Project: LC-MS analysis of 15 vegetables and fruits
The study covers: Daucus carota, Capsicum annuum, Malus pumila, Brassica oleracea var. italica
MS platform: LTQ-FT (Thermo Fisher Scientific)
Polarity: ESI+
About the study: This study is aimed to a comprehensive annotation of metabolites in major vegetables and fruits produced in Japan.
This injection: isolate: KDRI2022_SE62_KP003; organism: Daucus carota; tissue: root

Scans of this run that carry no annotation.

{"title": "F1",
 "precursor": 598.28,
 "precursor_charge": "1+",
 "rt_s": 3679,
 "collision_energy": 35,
 "data": [[291.26,6],[292.29,6],[311.04,6],[312.23,4],[313.19,10],[420.11,5],[421.25,19],[437.21,6],[438.08,11],[439.17,58],[453.10,41],[469.14,7],[470.25,27],[471.24,73],[493.34,8],[525.29,22],[537.36,8],[549.58,6],[550.41,31],[566.86,6],[568.27,100],[582.14,80]]}

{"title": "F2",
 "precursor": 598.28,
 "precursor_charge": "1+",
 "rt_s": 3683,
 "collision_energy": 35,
 "data": [[229.09,4],[291.17,7],[292.31,8],[294.00,5],[310.95,5],[312.11,9],[317.10,5],[419.39,7],[420.24,18],[437.20,20],[438.27,69],[451.40,5],[452.20,16],[469.18,18],[470.22,100],[492.23,7],[506.26,5],[524.20,26],[549.34,24],[566.60,16],[567.28,86],[581.25,79]]}

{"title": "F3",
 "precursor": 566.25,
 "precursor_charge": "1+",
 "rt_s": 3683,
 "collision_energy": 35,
 "data": [[293.14,71],[316.37,5],[400.92,7],[419.15,70],[420.01,5],[437.20,100],[473.27,11],[491.18,30],[530.23,4],[548.28,67]]}

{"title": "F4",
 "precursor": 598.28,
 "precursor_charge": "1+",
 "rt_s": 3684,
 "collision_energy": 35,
 "data": [[235.24,6],[267.20,5],[270.20,5],[271.01,6],[291.19,11],[293.26,4],[313.17,6],[318.25,7],[394.11,4],[416.10,5],[419.29,6],[420.31,10],[421.31,22],[422.17,4],[435.20,6],[437.40,7],[438.22,26],[439.37,61],[442.35,5],[453.17,24],[467.72,4],[469.16,10],[471.21,98],[493.17,15],[525.27,26],[550.11,25],[553.91,5],[564.34,9],[568.02,100],[582.22,78],[583.17,7]]}

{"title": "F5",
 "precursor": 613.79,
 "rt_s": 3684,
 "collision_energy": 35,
 "data": [[193.25,9],[237.39,24],[270.18,10],[273.10,18],[278.47,17],[309.58,13],[343.27,10],[352.38,16],[415.06,17],[435.32,13],[439.09,23],[447.10,10],[451.33,13],[454.46,38],[455.08,16],[461.26,35],[472.34,14],[477.07,38],[483.30,10],[483.91,32],[486.48,16],[519.77,14],[523.30,15],[524.30,12],[552.47,10],[568.05,54],[568.68,19],[569.48,87],[573.13,43],[577.12,18],[582.62,9],[587.92,26],[594.22,16],[595.27,100],[596.11,77],[597.23,27]]}

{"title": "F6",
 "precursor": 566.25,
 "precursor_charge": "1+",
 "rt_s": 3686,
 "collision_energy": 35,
 "data": [[291.05,4],[293.19,50],[297.09,4],[316.27,7],[321.18,5],[401.24,7],[419.22,68],[437.16,100],[473.11,5],[491.16,30],[502.97,4],[504.36,4],[522.38,6],[548.17,65],[549.21,5]]}

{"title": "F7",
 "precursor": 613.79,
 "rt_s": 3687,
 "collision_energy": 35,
 "data": [[209.19,33],[211.03,40],[303.21,17],[313.42,43],[323.56,26],[338.94,52],[345.33,43],[365.28,14],[391.36,22],[393.45,41],[396.97,45],[406.34,37],[410.34,32],[414.25,16],[427.57,23],[435.48,37],[441.04,18],[442.92,21],[449.23,26],[453.51,78],[466.96,61],[485.28,47],[488.37,13],[497.36,33],[499.30,19],[535.66,13],[550.09,36],[553.21,81],[577.27,28],[578.27,13],[581.29,13],[582.06,16],[586.19,37],[595.29,100],[596.16,61],[613.41,32]]}

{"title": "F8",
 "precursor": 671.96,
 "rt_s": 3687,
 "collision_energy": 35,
 "data": [[317.21,7],[323.40,14],[339.50,30],[371.50,19],[376.07,14],[394.33,10],[396.06,9],[419.30,5],[426.95,38],[439.27,16],[469.30,7],[479.60,6],[487.60,13],[491.24,34],[507.73,20],[529.45,31],[533.57,9],[534.49,15],[542.21,37],[575.01,23],[576.13,20],[583.11,5],[584.47,6],[609.53,21],[612.60,18],[625.34,9],[627.48,28],[636.57,8],[639.63,6],[642.29,5],[646.74,9],[650.94,42],[653.22,100],[654.49,28],[655.46,28],[658.12,31]]}

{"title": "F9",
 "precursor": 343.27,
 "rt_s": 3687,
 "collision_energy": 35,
 "data": [[307.16,4],[325.22,100]]}

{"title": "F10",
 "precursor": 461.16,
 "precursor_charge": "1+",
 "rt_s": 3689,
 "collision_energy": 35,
 "data": [[291.17,26],[323.12,100]]}

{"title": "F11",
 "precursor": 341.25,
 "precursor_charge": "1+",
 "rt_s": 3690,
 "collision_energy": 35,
 "data": [[247.16,4],[323.25,100]]}

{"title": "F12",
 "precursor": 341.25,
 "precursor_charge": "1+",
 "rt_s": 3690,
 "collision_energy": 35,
 "data": [[307.20,5],[325.21,100]]}

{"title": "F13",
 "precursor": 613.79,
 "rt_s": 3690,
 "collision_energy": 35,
 "data": [[189.07,9],[223.29,23],[233.97,16],[296.97,12],[301.27,9],[323.11,13],[351.21,11],[364.13,10],[384.42,15],[387.59,25],[421.22,10],[463.36,12],[467.50,9],[475.18,8],[485.26,61],[486.35,10],[491.15,25],[497.27,7],[500.24,39],[509.45,12],[528.99,9],[549.98,21],[551.05,31],[553.56,35],[555.37,24],[559.10,26],[563.21,39],[566.97,43],[570.34,27],[571.28,12],[577.21,19],[581.11,12],[594.72,72],[595.41,74],[596.50,100],[598.12,7]]}

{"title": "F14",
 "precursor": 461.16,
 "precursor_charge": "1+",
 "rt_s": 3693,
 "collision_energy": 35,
 "data": [[291.11,28],[323.21,100]]}

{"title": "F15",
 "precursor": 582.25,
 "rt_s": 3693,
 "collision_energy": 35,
 "data": [[257.00,8],[274.03,35],[291.10,10],[309.19,21],[332.17,7],[340.35,6],[379.20,16],[417.32,6],[433.34,4],[435.20,36],[443.29,5],[453.38,8],[489.42,6],[507.26,9],[508.35,10],[546.12,6],[564.16,100]]}

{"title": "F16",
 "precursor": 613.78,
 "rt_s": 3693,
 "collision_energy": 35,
 "data": [[194.11,9],[297.84,9],[306.31,22],[310.07,18],[353.16,29],[355.06,14],[381.92,12],[395.27,16],[411.45,19],[423.18,10],[425.24,13],[438.40,31],[445.17,10],[452.43,14],[455.08,8],[457.04,10],[468.49,53],[483.51,10],[484.65,19],[487.92,48],[507.31,11],[517.34,10],[527.93,16],[539.23,38],[549.22,30],[550.93,9],[553.34,22],[564.69,14],[567.29,10],[568.34,22],[572.87,10],[580.38,23],[581.43,51],[583.22,32],[595.13,100],[596.38,90]]}

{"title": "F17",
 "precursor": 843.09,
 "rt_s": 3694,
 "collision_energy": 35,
 "data": [[292.41,16],[353.26,18],[455.35,8],[546.37,29],[574.85,11],[595.56,21],[623.08,26],[659.11,28],[682.17,13],[696.22,22],[727.63,5],[739.55,25],[795.82,19],[823.19,41],[824.86,58],[830.19,100]]}

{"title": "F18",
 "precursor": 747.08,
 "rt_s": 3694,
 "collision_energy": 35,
 "data": [[353.20,22],[491.33,16],[492.35,12],[503.11,18],[535.23,17],[567.36,33],[570.07,73],[581.35,15],[607.37,26],[608.07,26],[612.38,30],[617.25,66],[649.28,27],[658.25,22],[666.22,22],[680.56,29],[683.30,45],[699.19,13],[703.46,25],[711.02,40],[729.47,100],[732.52,13]]}

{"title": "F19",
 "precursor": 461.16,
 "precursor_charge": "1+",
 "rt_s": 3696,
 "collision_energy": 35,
 "data": [[291.13,27],[323.11,100]]}

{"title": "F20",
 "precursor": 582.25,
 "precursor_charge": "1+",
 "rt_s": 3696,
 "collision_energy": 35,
 "data": [[274.11,26],[291.10,17],[309.01,16],[379.06,19],[417.22,8],[435.27,43],[453.12,22],[454.18,5],[489.30,8],[507.29,9],[508.35,13],[546.03,5],[564.22,100]]}

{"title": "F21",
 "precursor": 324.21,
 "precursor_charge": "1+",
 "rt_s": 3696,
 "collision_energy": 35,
 "data": [[268.12,100]]}

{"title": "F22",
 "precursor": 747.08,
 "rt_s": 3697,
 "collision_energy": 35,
 "data": [[258.21,11],[275.05,17],[341.91,21],[347.33,8],[366.96,13],[371.51,8],[383.16,19],[402.41,8],[443.04,18],[455.10,8],[459.13,25],[518.12,36],[537.42,14],[561.54,18],[599.43,24],[604.00,39],[605.86,14],[607.45,70],[608.33,44],[629.16,46],[671.47,29],[699.03,16],[699.80,34],[702.36,24],[728.47,100],[729.21,11]]}

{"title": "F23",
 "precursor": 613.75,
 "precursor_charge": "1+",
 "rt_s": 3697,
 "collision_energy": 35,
 "data": [[196.97,10],[211.04,10],[229.20,12],[267.00,10],[293.31,26],[295.27,13],[345.33,12],[353.43,30],[365.78,30],[385.59,18],[416.98,12],[439.42,16],[451.10,16],[452.43,15],[464.46,14],[466.96,14],[493.05,23],[493.67,15],[525.48,46],[539.29,42],[548.92,61],[550.29,26],[553.66,14],[556.25,28],[563.37,53],[564.39,25],[565.14,17],[569.52,14],[578.47,18],[580.72,38],[592.92,28],[595.22,100],[596.11,64],[603.22,12],[604.57,12],[613.75,48]]}

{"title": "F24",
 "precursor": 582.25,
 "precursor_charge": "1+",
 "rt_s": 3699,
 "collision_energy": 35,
 "data": [[274.09,43],[291.15,18],[309.29,22],[340.26,5],[379.19,26],[417.28,7],[435.17,36],[453.37,22],[507.29,7],[508.28,15],[563.60,10],[564.25,100]]}

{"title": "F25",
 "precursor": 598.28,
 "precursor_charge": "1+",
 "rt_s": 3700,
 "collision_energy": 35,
 "data": [[293.20,5],[419.21,5],[437.20,10],[451.23,10],[469.26,12],[523.31,5],[548.36,6],[566.16,100],[580.32,14]]}

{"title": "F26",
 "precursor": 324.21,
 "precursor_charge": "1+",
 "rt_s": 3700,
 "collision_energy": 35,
 "data": [[268.12,100]]}

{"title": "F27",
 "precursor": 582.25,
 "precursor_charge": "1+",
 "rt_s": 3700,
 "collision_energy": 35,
 "data": [[199.04,6],[274.02,57],[275.11,10],[291.12,10],[292.15,8],[309.15,48],[310.25,24],[340.27,7],[379.18,28],[380.28,19],[417.21,6],[418.37,6],[435.23,41],[436.27,24],[437.25,8],[453.11,35],[454.20,24],[502.21,6],[508.20,23],[509.27,19],[545.55,6],[547.38,8],[564.22,89],[565.28,100]]}

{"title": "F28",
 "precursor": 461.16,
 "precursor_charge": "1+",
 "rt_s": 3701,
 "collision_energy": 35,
 "data": [[291.07,13],[292.17,28],[323.08,45],[324.12,100]]}

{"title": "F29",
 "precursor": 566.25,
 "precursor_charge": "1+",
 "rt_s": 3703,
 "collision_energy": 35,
 "data": [[269.07,4],[316.15,6],[401.24,4],[419.22,57],[420.23,19],[437.14,100],[438.23,31],[491.19,22],[492.20,11],[548.20,14],[549.31,6]]}

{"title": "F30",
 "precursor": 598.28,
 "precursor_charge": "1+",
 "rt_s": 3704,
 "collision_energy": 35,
 "data": [[293.20,6],[419.32,7],[437.16,8],[451.28,9],[469.19,8],[548.32,5],[566.22,100],[580.26,9]]}

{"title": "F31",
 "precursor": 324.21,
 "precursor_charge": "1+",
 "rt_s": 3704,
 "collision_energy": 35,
 "data": [[268.10,100]]}

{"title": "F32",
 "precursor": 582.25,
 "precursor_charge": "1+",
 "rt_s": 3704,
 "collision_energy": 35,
 "data": [[198.98,5],[274.06,45],[275.16,7],[291.34,10],[292.23,7],[309.18,19],[310.12,15],[314.17,5],[340.25,11],[340.97,5],[379.07,19],[380.08,9],[417.31,7],[418.42,9],[435.17,36],[436.32,31],[453.47,32],[454.24,10],[508.32,21],[509.28,13],[537.03,11],[547.55,4],[554.49,6],[564.26,61],[565.29,100]]}

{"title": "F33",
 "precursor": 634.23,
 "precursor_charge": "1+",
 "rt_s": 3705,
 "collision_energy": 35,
 "data": [[218.87,31],[277.18,27],[324.98,17],[345.24,30],[349.29,12],[360.21,67],[391.33,19],[407.46,24],[409.37,26],[474.26,23],[476.24,15],[486.49,15],[488.87,89],[497.75,75],[507.53,20],[511.31,34],[531.71,34],[536.43,41],[555.26,56],[560.24,18],[567.26,49],[575.21,44],[584.21,52],[587.22,24],[597.41,30],[598.19,57],[604.36,40],[613.05,15],[616.38,100],[617.01,20]]}

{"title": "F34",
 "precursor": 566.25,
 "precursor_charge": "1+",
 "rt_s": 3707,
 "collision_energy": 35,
 "data": [[269.14,5],[316.16,10],[344.18,5],[401.27,5],[419.22,71],[437.17,100],[473.26,5],[491.21,30],[548.19,18]]}

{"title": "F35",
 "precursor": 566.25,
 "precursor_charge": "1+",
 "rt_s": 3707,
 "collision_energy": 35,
 "data": [[316.24,7],[401.21,5],[419.28,58],[420.26,12],[437.11,100],[438.15,16],[491.24,24],[492.30,6],[548.22,15],[549.20,4]]}

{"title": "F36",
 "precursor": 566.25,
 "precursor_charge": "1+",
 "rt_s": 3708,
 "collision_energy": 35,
 "data": [[269.12,5],[277.13,5],[317.27,5],[318.30,8],[402.17,7],[403.31,7],[419.23,19],[420.25,46],[421.21,81],[437.17,22],[438.18,100],[439.17,90],[474.25,7],[475.21,5],[492.13,29],[493.22,33],[549.26,20],[550.28,26]]}

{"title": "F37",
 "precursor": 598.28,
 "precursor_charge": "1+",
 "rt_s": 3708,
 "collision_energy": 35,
 "data": [[293.13,5],[419.30,6],[437.15,15],[451.17,7],[469.25,10],[548.14,5],[566.29,100],[580.17,11]]}

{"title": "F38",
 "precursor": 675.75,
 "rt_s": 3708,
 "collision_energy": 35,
 "data": [[208.95,32],[228.92,10],[265.39,20],[310.21,14],[322.95,28],[407.99,100],[409.39,20],[438.94,51],[460.98,21],[485.27,20],[487.20,16],[490.39,16],[495.94,41],[507.09,17],[520.30,17],[538.15,30],[545.22,11],[600.47,30],[624.99,13],[628.91,64],[636.88,66],[638.16,24],[639.03,64],[642.46,20],[658.52,18]]}

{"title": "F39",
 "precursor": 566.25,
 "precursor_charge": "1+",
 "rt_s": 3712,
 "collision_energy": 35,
 "data": [[316.15,8],[344.13,5],[401.24,6],[419.26,75],[437.10,100],[473.22,5],[491.29,30],[548.19,21]]}

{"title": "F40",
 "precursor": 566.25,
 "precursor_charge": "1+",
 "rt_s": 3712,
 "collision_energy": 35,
 "data": [[269.01,4],[316.18,6],[401.25,4],[419.25,55],[420.24,13],[437.19,100],[438.14,15],[473.19,4],[491.23,24],[492.34,5],[548.22,15],[549.20,5]]}
